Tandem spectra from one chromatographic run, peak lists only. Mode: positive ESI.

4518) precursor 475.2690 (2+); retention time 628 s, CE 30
W (up to 10%) at m/z 73.0287, 103.0387, 110.5377.
M (10 to 50%) at m/z 87.0440, 88.0230, 133.0857, 177.1117, 193.0493, 237.0754, 273.1329, 281.1017, 295.1460, 317.1590, 325.1279, 369.1539, 458.2436.
S (over 50%) at m/z 89.0596, 110.0360.

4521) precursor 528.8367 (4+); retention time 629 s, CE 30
M (10 to 50%) at m/z 146.0935, 155.0988, 199.1249, 207.6383, 221.6398, 229.6516, 243.1512, 251.6643, 265.1640, 270.8395, 273.6773, 283.1747, 285.5152, 300.1904, 520.3248, 520.5753.
S (over 50%) at m/z 177.1118, 221.1382.

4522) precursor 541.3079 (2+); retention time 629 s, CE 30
W (up to 10%) at m/z 194.0526, 221.1380, 238.0789, 281.1014, 532.7948, 811.4881, 828.5150.
M (10 to 50%) at m/z 87.0440, 110.0360, 133.0856, 149.0231, 177.1117.
S (over 50%) at m/z 89.0596, 193.0492, 237.0754.

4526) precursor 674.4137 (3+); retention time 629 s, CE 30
M (10 to 50%) at m/z 147.0650, 155.0989, 175.0965, 199.1252, 207.6384, 229.6517, 243.1505, 251.6644, 258.6541, 273.6778, 280.6674, 668.7392, 669.4072, 914.5506.
S (over 50%) at m/z 177.1119, 221.1384, 669.0724, 674.4148.

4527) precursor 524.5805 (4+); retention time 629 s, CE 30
W (up to 10%) at m/z 175.0964.
M (10 to 50%) at m/z 146.0936, 149.0233, 155.0989, 193.0493, 199.1250, 207.6385, 229.6515, 238.0789, 243.1513, 251.6646, 265.1643, 270.8396, 273.6778, 283.1749.
S (over 50%) at m/z 177.1119, 221.1383, 237.0756.

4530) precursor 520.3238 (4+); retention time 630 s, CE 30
W (up to 10%) at m/z 207.6385, 221.6398, 237.0758, 270.8400, 273.6779, 327.2008.
M (10 to 50%) at m/z 146.0935, 155.0988, 168.1067, 175.0963, 199.1250, 229.6515, 243.1512, 251.6644, 265.1644, 283.1746.
S (over 50%) at m/z 177.1119, 221.1382.

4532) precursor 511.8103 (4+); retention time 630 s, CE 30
W (up to 10%) at m/z 164.1042, 178.1152, 199.6264, 265.1643, 327.2012, 371.2282, 414.3000.
M (10 to 50%) at m/z 146.0935, 155.0988, 168.1066, 175.0963, 193.0494, 199.1249, 221.1382, 237.0754, 243.1510, 283.1748.
S (over 50%) at m/z 177.1118.

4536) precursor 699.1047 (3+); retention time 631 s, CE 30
M (10 to 50%) at m/z 155.0991, 199.1250, 207.6383, 229.6518, 243.1509, 251.6639, 265.1638, 273.6774, 283.1739, 295.6905, 687.7559, 694.0970, 694.4324.
S (over 50%) at m/z 177.1119, 221.1383, 693.4298, 693.7644, 699.1056.

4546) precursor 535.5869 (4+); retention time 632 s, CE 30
W (up to 10%) at m/z 221.6401, 327.2012.
M (10 to 50%) at m/z 155.0987, 199.1250, 207.6385, 229.6517, 243.1513, 251.6646, 256.1645, 265.1644, 270.8398, 273.6776, 283.1748, 285.5157, 300.1909, 464.2679.
S (over 50%) at m/z 177.1120, 221.1384.

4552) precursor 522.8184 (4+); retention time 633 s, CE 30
W (up to 10%) at m/z 175.0963, 177.6137, 178.1154, 190.1199, 199.6268, 221.6401, 237.0759, 265.1645, 327.2015.
M (10 to 50%) at m/z 146.0937, 155.0990, 164.1044, 168.1068, 199.1252, 221.1384, 243.1515, 283.1751.
S (over 50%) at m/z 177.1120.

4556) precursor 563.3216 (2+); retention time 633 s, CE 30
W (up to 10%) at m/z 194.0528, 221.1385, 238.0791, 281.1020, 325.1281, 369.1550, 554.8086, 563.3225, 872.5420, 916.5682.
M (10 to 50%) at m/z 87.0441, 110.0361, 133.0858, 149.0233, 177.1120.
S (over 50%) at m/z 89.0597, 193.0494, 237.0757.

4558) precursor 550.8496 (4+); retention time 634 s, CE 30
W (up to 10%) at m/z 256.1643, 314.8664.
M (10 to 50%) at m/z 155.0990, 199.1252, 207.6386, 229.6519, 243.1514, 251.6645, 265.1642, 270.8398, 273.6776, 283.1749, 285.5153, 300.1911, 542.3383, 542.5900.
S (over 50%) at m/z 177.1121, 221.1384.

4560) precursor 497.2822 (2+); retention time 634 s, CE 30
W (up to 10%) at m/z 149.0231, 317.1594.
M (10 to 50%) at m/z 73.0288, 87.0441, 88.0231, 103.0388, 110.5378, 133.0857, 177.1120, 193.0493, 237.0756, 281.1020, 325.1281, 369.1541, 462.2669, 480.2567.
S (over 50%) at m/z 89.0597, 110.0361.

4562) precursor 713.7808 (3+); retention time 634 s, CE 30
M (10 to 50%) at m/z 155.0986, 199.1254, 207.6387, 221.1384, 229.6519, 243.1509, 251.6647, 252.1658, 256.1645, 265.1644, 273.6773, 708.1077, 708.7752, 709.1108, 907.5610.
S (over 50%) at m/z 177.1121, 708.4413, 713.7810.

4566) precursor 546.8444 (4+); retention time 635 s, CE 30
W (up to 10%) at m/z 175.0965, 207.6387, 221.6394, 270.8398, 273.6779, 283.1749, 285.5154.
M (10 to 50%) at m/z 155.0990, 193.0495, 199.1252, 221.1385, 229.6517, 238.0793, 243.1515, 251.6645, 265.1646.
S (over 50%) at m/z 177.1120, 237.0758.

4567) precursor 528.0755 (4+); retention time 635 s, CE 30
W (up to 10%) at m/z 147.0651, 235.1185, 236.6416, 283.1747.
M (10 to 50%) at m/z 146.0938, 155.0988, 168.1068, 175.0966, 199.1251, 207.6385, 221.6402, 229.6519, 243.1516, 251.6646, 265.1646, 273.6785.
S (over 50%) at m/z 177.1121, 221.1385.

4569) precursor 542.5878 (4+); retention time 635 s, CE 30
W (up to 10%) at m/z 168.1069, 175.0963, 193.0493, 207.6384, 221.6400, 270.8395, 273.6778, 327.2012.
M (10 to 50%) at m/z 155.0989, 199.1251, 229.6515, 237.0756, 243.1514, 251.6644, 265.1645, 283.1749.
S (over 50%) at m/z 177.1119, 221.1383.

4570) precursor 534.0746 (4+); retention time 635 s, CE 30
W (up to 10%) at m/z 199.6269.
M (10 to 50%) at m/z 155.0989, 164.1042, 168.1066, 175.0964, 193.0492, 199.1250, 221.1383, 237.0758, 243.1515, 265.1643, 283.1747, 337.2519, 462.2671, 463.2703, 480.2762, 498.2892.
S (over 50%) at m/z 177.1119.

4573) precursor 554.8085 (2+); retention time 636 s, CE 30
W (up to 10%) at m/z 80.0546, 102.0674, 103.0388, 131.0702, 221.1380, 238.0788, 281.1017, 872.5428.
M (10 to 50%) at m/z 87.0440, 110.0360, 133.0856, 149.0232, 177.1119, 193.0493.
S (over 50%) at m/z 89.0596, 237.0755.

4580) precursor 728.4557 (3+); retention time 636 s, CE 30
M (10 to 50%) at m/z 175.0967, 199.1251, 207.6381, 229.6518, 243.1518, 251.6650, 273.6775, 295.6912, 723.1153, 723.4488, 723.7869, 885.5511, 952.0992, 974.1121.
S (over 50%) at m/z 177.1120, 221.1385, 722.7811, 728.4572.

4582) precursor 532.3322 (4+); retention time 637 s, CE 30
M (10 to 50%) at m/z 149.0235, 155.0991, 175.0963, 199.1254, 243.1516, 281.1024, 325.1285, 337.2530, 457.7519, 462.2673, 479.7639, 480.2743, 498.2880, 516.3000.
S (over 50%) at m/z 177.1121, 193.0495, 221.1384, 237.0758.

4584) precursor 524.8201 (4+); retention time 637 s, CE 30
M (10 to 50%) at m/z 146.0938, 147.0650, 149.0235, 155.0990, 175.0966, 191.0912, 193.0496, 199.1252, 221.1387, 229.6523, 235.1183, 237.0759, 243.1512, 258.6544, 280.6677, 281.1025, 325.1277.
S (over 50%) at m/z 177.1121.

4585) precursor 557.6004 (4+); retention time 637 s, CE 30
W (up to 10%) at m/z 221.6398, 300.1910, 327.2011, 406.0638.
M (10 to 50%) at m/z 155.0990, 199.1251, 207.6385, 229.6517, 243.1515, 251.6644, 265.1642, 270.8400, 273.6776, 283.1754, 285.5154, 405.0603.
S (over 50%) at m/z 177.1119, 221.1383.

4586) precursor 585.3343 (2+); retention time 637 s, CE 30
W (up to 10%) at m/z 194.0527, 221.1383, 238.0790, 281.1019, 325.1284, 576.8215, 585.3356, 916.5681, 960.5903.
M (10 to 50%) at m/z 87.0441, 110.0361, 133.0857, 149.0233, 177.1119.
S (over 50%) at m/z 89.0597, 193.0494, 237.0757.

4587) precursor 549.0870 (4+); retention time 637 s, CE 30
W (up to 10%) at m/z 164.1045, 175.0963, 199.6268, 221.6403, 229.6519, 243.6529, 327.2012.
M (10 to 50%) at m/z 155.0989, 168.1066, 193.0494, 199.1251, 237.0757, 238.0791, 243.1512, 265.1644, 283.1751.
S (over 50%) at m/z 177.1120, 221.1384.

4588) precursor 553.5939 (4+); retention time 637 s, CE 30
W (up to 10%) at m/z 175.0963, 193.0493, 207.6385, 273.6778, 285.5159, 327.2008.
M (10 to 50%) at m/z 155.0989, 168.1066, 199.1250, 229.6517, 237.0757, 243.1514, 251.6648, 265.1644, 270.8398, 283.1751.
S (over 50%) at m/z 177.1120, 221.1383.

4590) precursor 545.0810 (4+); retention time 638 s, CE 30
W (up to 10%) at m/z 164.1041, 175.0962, 178.1151, 190.1197, 199.6266, 221.6401, 237.0755, 265.1643, 327.2012, 371.2278, 415.2531.
M (10 to 50%) at m/z 155.0989, 168.1067, 199.1250, 221.1382, 243.1512, 283.1749.
S (over 50%) at m/z 177.1119.

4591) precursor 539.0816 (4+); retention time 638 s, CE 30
W (up to 10%) at m/z 168.1066, 207.6386, 228.1273, 285.5155.
M (10 to 50%) at m/z 149.0233, 155.0987, 175.0963, 193.0493, 199.1250, 221.1382, 229.6513, 243.1512, 251.6642, 265.1645, 283.1752, 842.4972.
S (over 50%) at m/z 177.1119, 237.0756.

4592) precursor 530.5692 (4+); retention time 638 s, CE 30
W (up to 10%) at m/z 149.0232, 191.0908, 219.1226, 235.1176.
M (10 to 50%) at m/z 146.0936, 147.0654, 155.0989, 168.1068, 175.0966, 190.1194, 193.0492, 199.1250, 243.1512, 265.1647, 283.1747.
S (over 50%) at m/z 177.1119, 221.1382, 237.0755.

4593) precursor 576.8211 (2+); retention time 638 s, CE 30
W (up to 10%) at m/z 80.0546, 102.0673, 117.0908, 131.0700, 199.1250, 229.6516, 238.0790, 281.1018, 916.5700.
M (10 to 50%) at m/z 87.0440, 110.0361, 149.0232, 177.1119, 221.1383.
S (over 50%) at m/z 89.0596, 133.0857, 193.0493, 237.0755.

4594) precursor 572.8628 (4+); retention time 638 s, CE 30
M (10 to 50%) at m/z 199.1251, 207.6388, 221.6403, 229.6516, 243.1512, 251.6648, 265.1646, 270.8397, 273.6774, 283.1754, 285.5158, 295.6907, 300.1908, 564.3511, 564.6017, 568.8577.
S (over 50%) at m/z 177.1120, 221.1384.

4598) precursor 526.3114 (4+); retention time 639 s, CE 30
M (10 to 50%) at m/z 146.0938, 149.0233, 155.0990, 176.0757, 199.1251, 221.1387, 237.0758, 281.1023, 325.1282, 420.7151, 442.7281, 464.7412, 465.2425, 508.7671, 517.7719.
S (over 50%) at m/z 177.1120, 193.0494, 251.0549.

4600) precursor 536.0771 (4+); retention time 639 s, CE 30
M (10 to 50%) at m/z 153.0833, 155.0990, 175.0961, 191.0914, 199.1254, 228.1283, 229.6517, 235.1180, 236.6416, 243.1511, 250.1413, 251.6644, 258.6547, 265.1649, 280.6677, 283.1760.
S (over 50%) at m/z 177.1121, 221.1385.

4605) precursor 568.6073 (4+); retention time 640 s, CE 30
W (up to 10%) at m/z 175.0965, 207.6388, 256.1644, 270.8398, 273.6778, 281.1019, 283.1749, 285.5151.
M (10 to 50%) at m/z 193.0495, 199.1252, 221.1385, 229.6516, 238.0792, 243.1514, 251.6647, 265.1646.
S (over 50%) at m/z 177.1120, 237.0758.

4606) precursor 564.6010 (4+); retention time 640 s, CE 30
W (up to 10%) at m/z 325.1284.
M (10 to 50%) at m/z 155.0990, 168.1069, 175.0963, 193.0494, 199.1252, 207.6386, 221.6402, 229.6519, 237.0756, 243.1514, 251.6646, 265.1644, 270.8403, 273.6775, 283.1751.
S (over 50%) at m/z 177.1120, 221.1385.

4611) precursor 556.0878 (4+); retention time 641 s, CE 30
W (up to 10%) at m/z 164.1042, 175.0966, 190.1199, 199.6266, 221.6402, 265.1642, 371.2279, 415.2538.
M (10 to 50%) at m/z 155.0989, 168.1068, 193.0495, 199.1251, 221.1384, 237.0756, 243.1515, 283.1749, 327.2017.
S (over 50%) at m/z 177.1120.

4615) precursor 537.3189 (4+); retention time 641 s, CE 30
W (up to 10%) at m/z 178.1152, 190.1199, 191.0913, 219.1225, 221.6396, 235.1176, 265.1644, 327.2014.
M (10 to 50%) at m/z 155.0989, 164.1042, 168.1069, 175.0965, 199.1252, 199.6265, 221.1385, 243.1511, 283.1754.
S (over 50%) at m/z 177.1120.

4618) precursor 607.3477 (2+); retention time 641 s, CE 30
W (up to 10%) at m/z 194.0529, 221.1383, 238.0791, 281.1020, 325.1285, 369.1544, 598.8344, 599.3364, 607.3488, 960.5958.
M (10 to 50%) at m/z 87.0440, 110.0362, 133.0858, 149.0233, 177.1119.
S (over 50%) at m/z 89.0597, 193.0494, 237.0757.

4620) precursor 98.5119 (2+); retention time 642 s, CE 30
W (up to 10%) at m/z 53.6474, 56.4652, 75.0352, 85.6387, 102.5661, 131.9737, 144.2240.
M (10 to 50%) at m/z 55.0548, 57.9354, 68.2316, 68.2358, 70.0656, 72.9377, 79.0546, 87.0040, 97.0091, 116.9944.
S (over 50%) at m/z 81.0700.

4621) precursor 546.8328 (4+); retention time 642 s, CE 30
M (10 to 50%) at m/z 155.0994, 175.0966, 191.0913, 193.0497, 199.1254, 229.6519, 235.1169, 236.6404, 237.0762, 243.1514, 251.6650, 258.6537, 265.1646, 281.1019, 283.1750, 325.1280.
S (over 50%) at m/z 177.1121, 221.1385.

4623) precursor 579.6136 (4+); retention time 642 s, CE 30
W (up to 10%) at m/z 168.1068, 175.0965, 221.6400, 256.1640, 300.1913, 353.2174.
M (10 to 50%) at m/z 199.1252, 207.6387, 229.6516, 243.1513, 251.6645, 265.1646, 270.8401, 273.6781, 283.1751, 285.5155.
S (over 50%) at m/z 177.1120, 221.1384.

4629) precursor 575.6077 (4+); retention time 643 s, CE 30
W (up to 10%) at m/z 168.1070, 256.1642.
M (10 to 50%) at m/z 175.0964, 193.0493, 199.1250, 207.6385, 221.6398, 229.6516, 237.0756, 243.1510, 251.6644, 265.1642, 270.8398, 273.6775, 283.1750, 285.5152.
S (over 50%) at m/z 177.1119, 221.1382.

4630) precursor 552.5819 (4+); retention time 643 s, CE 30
W (up to 10%) at m/z 191.0915, 219.1223, 228.1272, 229.6515, 251.6645, 327.2022.
M (10 to 50%) at m/z 155.0988, 168.1066, 175.0963, 190.1196, 193.0493, 199.1250, 237.0758, 243.1511, 265.1642, 283.1746.
S (over 50%) at m/z 177.1120, 221.1383.

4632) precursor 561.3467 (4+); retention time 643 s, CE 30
M (10 to 50%) at m/z 155.0988, 175.0963, 191.0909, 193.0494, 199.1252, 207.6388, 221.6401, 229.6520, 236.6411, 243.1516, 251.6646, 265.1646, 273.6781, 281.1025, 283.1746.
S (over 50%) at m/z 177.1120, 221.1384, 237.0758.

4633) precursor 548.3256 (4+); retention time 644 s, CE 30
M (10 to 50%) at m/z 155.0990, 168.1068, 175.0959, 199.1252, 237.0759, 243.1515, 251.0549, 281.1020, 283.1751, 325.1282, 442.7289, 464.7415, 486.7532, 530.7797, 539.7871.
S (over 50%) at m/z 177.1120, 193.0495, 221.1384.

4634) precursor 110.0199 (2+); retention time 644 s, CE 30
M (10 to 50%) at m/z 68.1686, 75.3324, 106.8936.
S (over 50%) at m/z 68.1725, 97.4231.

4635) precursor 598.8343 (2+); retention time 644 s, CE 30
W (up to 10%) at m/z 88.0231, 221.1383, 238.0790, 281.1018, 960.5929.
M (10 to 50%) at m/z 87.0441, 89.0597, 110.0361, 133.0858, 149.0233, 177.1119, 193.0494.
S (over 50%) at m/z 237.0757.

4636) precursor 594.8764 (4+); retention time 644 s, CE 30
W (up to 10%) at m/z 586.3661.
M (10 to 50%) at m/z 199.1252, 207.6387, 229.6519, 243.1513, 251.6646, 265.1646, 273.6779, 283.1749, 285.5158, 295.6909, 300.1911, 586.6149, 590.6208, 590.8715, 591.1229.
S (over 50%) at m/z 177.1120, 221.1385.

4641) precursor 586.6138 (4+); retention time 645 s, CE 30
W (up to 10%) at m/z 237.0758.
M (10 to 50%) at m/z 168.1066, 175.0963, 193.0490, 199.1250, 207.6387, 221.6399, 229.6516, 243.1512, 251.6640, 265.1645, 270.8401, 273.6783, 283.1744, 285.5156, 325.1282.
S (over 50%) at m/z 177.1119, 221.1383.

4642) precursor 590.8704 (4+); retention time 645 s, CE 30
W (up to 10%) at m/z 175.0963, 221.6396, 283.1745, 285.5153.
M (10 to 50%) at m/z 193.0493, 199.1250, 207.6384, 221.1383, 229.6516, 238.0790, 243.1511, 251.6645, 265.1645, 270.8403, 273.6776, 281.1018.
S (over 50%) at m/z 177.1119, 237.0756.

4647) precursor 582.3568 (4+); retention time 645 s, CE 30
W (up to 10%) at m/z 164.1041, 178.1154, 190.1198, 199.6268, 229.6517, 251.6647, 309.1899, 327.2018, 371.2266.
M (10 to 50%) at m/z 168.1066, 175.0965, 199.1250, 221.6397, 243.1513, 265.1643, 283.1750.
S (over 50%) at m/z 177.1119, 221.1383.

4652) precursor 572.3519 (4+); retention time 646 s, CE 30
W (up to 10%) at m/z 207.6387, 270.8387.
M (10 to 50%) at m/z 168.1066, 175.0961, 191.0914, 199.1250, 229.6517, 236.6408, 243.1511, 251.6646, 258.6542, 265.1641, 273.6773, 280.6671, 283.1752, 300.1909.
S (over 50%) at m/z 177.1119, 221.1383.

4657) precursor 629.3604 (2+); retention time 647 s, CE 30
W (up to 10%) at m/z 87.0440, 221.1384, 238.0790, 281.1018, 325.1281, 620.8481, 621.3504, 629.3610, 1004.6212.
M (10 to 50%) at m/z 89.0597, 110.0361, 133.0857, 149.0233, 177.1119.
S (over 50%) at m/z 193.0493, 237.0756.

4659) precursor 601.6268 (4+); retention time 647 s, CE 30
W (up to 10%) at m/z 168.1067, 317.7048, 327.2012.
M (10 to 50%) at m/z 175.0966, 199.1250, 207.6382, 229.6517, 243.1516, 251.6643, 265.1644, 270.8396, 273.6772, 283.1748, 285.5160, 295.6913, 300.1907.
S (over 50%) at m/z 177.1120, 221.1383.

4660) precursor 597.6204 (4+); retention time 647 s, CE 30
W (up to 10%) at m/z 221.6402, 273.6779, 594.1165.
M (10 to 50%) at m/z 168.1068, 175.0964, 193.0494, 199.1252, 207.6385, 229.6517, 237.0758, 243.1513, 251.6648, 265.1645, 270.8398, 283.1747, 285.5154.
S (over 50%) at m/z 177.1119, 221.1384.

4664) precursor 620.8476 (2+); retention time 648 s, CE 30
W (up to 10%) at m/z 88.0230, 117.0909, 199.1250, 221.1380, 238.0786, 281.1016, 325.1283, 1004.6172.
M (10 to 50%) at m/z 87.0440, 110.0360, 133.0856, 149.0232, 177.1118, 193.0492.
S (over 50%) at m/z 89.0596, 237.0754.

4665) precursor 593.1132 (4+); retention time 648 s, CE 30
W (up to 10%) at m/z 270.8400.
M (10 to 50%) at m/z 168.1066, 175.0963, 193.0494, 199.1251, 199.6268, 221.6401, 229.6518, 238.0792, 243.1515, 251.6647, 265.1646, 281.1022, 283.1751, 327.2016.
S (over 50%) at m/z 177.1120, 221.1385, 237.0758.

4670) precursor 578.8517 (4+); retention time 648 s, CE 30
W (up to 10%) at m/z 177.6132, 191.0911, 199.6262, 221.6395, 327.2014.
M (10 to 50%) at m/z 168.1065, 175.0962, 190.1199, 193.0495, 199.1250, 229.6518, 235.1173, 243.1512, 251.6635, 265.1640, 283.1750.
S (over 50%) at m/z 177.1118, 221.1383.

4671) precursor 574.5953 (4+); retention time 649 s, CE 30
W (up to 10%) at m/z 190.1199, 191.0911, 221.6396, 229.6512, 235.1174, 250.1399, 327.2010.
M (10 to 50%) at m/z 168.1066, 175.0963, 193.0491, 199.1250, 237.0755, 243.1509, 265.1646, 281.1015, 283.1748.
S (over 50%) at m/z 177.1119, 221.1382.

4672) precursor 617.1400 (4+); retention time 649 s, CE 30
M (10 to 50%) at m/z 199.1252, 207.6386, 229.6516, 243.1514, 251.6642, 265.1639, 273.6776, 283.1747, 285.5155, 295.6909, 300.1906, 608.3815, 608.6276, 612.6342, 612.8849, 613.1341.
S (over 50%) at m/z 177.1120, 221.1383.

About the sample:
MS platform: Thermo Scientific Q Exactive Plus
